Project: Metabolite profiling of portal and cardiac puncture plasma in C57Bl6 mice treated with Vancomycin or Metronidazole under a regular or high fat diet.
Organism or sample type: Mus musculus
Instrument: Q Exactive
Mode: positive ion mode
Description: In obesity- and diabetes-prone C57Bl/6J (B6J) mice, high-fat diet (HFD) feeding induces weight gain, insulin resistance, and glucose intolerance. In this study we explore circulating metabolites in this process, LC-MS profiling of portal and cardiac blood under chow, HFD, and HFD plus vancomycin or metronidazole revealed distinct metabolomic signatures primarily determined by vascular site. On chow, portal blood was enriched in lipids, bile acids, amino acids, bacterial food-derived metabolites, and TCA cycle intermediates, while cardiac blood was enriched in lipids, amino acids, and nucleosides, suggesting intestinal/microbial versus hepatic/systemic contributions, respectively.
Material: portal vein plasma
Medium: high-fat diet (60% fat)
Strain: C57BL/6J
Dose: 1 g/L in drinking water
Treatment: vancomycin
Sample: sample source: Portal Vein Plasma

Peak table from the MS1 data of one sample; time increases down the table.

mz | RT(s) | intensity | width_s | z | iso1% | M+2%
532.436 | 92 | 5.3e5 | 5 | 1 | 34 | 7
515.410 | 92 | 1.9e5 | 5 | - | - | -
693.622 | 92 | 1.7e5 | 7 | - | - | -
371.355 | 92 | 1.1e6 | 8 | - | - | -
658.536 | 92 | 4.7e5 | 6 | 1 | 56 | -
161.132 | 92 | 3.5e5 | 7 | - | - | -
635.539 | 92 | 2.3e5 | 5 | - | - | -
339.287 | 92 | 2.2e5 | 6 | - | - | -
708.505 | 92 | 2.0e5 | 4 | 1 | 52 | -
687.565 | 92 | 2.0e5 | 6 | - | - | -
700.227 | 92 | 1.9e5 | 5 | 1 | 69 | -
337.271 | 92 | 1.8e5 | 5 | - | - | -
684.549 | 92 | 1.7e5 | 4 | 1 | 58 | -
680.474 | 93 | 1.6e6 | 5 | - | - | -
536.162 | 93 | 1.3e6 | 3 | 1 | 47 | 27
702.206 | 93 | 8.8e5 | 3 | 1 | 57 | 47
661.555 | 93 | 2.1e5 | 5 | - | - | -
369.373 | 93 | 1.6e5 | 4 | - | - | -
626.210 | 93 | 2.3e5 | 5 | - | - | -
612.551 | 93 | 2.3e5 | 6 | 1 | 51 | -
627.211 | 93 | 1.6e5 | 4 | - | - | -
638.332 | 93 | 2.1e6 | 5 | 1 | 34 | 8
219.173 | 93 | 8.5e5 | 6 | - | - | -
634.535 | 93 | 5.2e5 | 5 | - | - | -
638.567 | 93 | 3.6e5 | 6 | 1 | 42 | -
610.535 | 93 | 3.4e5 | 5 | - | - | -
666.363 | 93 | 2.8e5 | 4 | 1 | 38 | -
175.147 | 93 | 2.3e5 | 8 | - | - | -
621.305 | 93 | 1.5e6 | 5 | 1 | 39 | 9
628.189 | 93 | 1.0e6 | 3 | 1 | 57 | 44
681.477 | 93 | 7.5e5 | 6 | 1 | 24 | 3
636.551 | 93 | 6.7e5 | 6 | 1 | 41 | -
660.551 | 93 | 3.6e5 | 6 | - | - | -
666.613 | 94 | 1.0e6 | 7 | 1 | 51 | -
552.194 | 94 | 2.1e5 | 4 | 1 | 46 | 28
683.360 | 94 | 2.0e5 | 5 | - | - | -
516.424 | 94 | 1.6e5 | 5 | - | - | -
313.271 | 94 | 1.7e5 | 9 | - | - | -
371.098 | 94 | 1.5e6 | 4 | 1 | 26 | 15
554.172 | 94 | 8.8e5 | 3 | 1 | 51 | 36
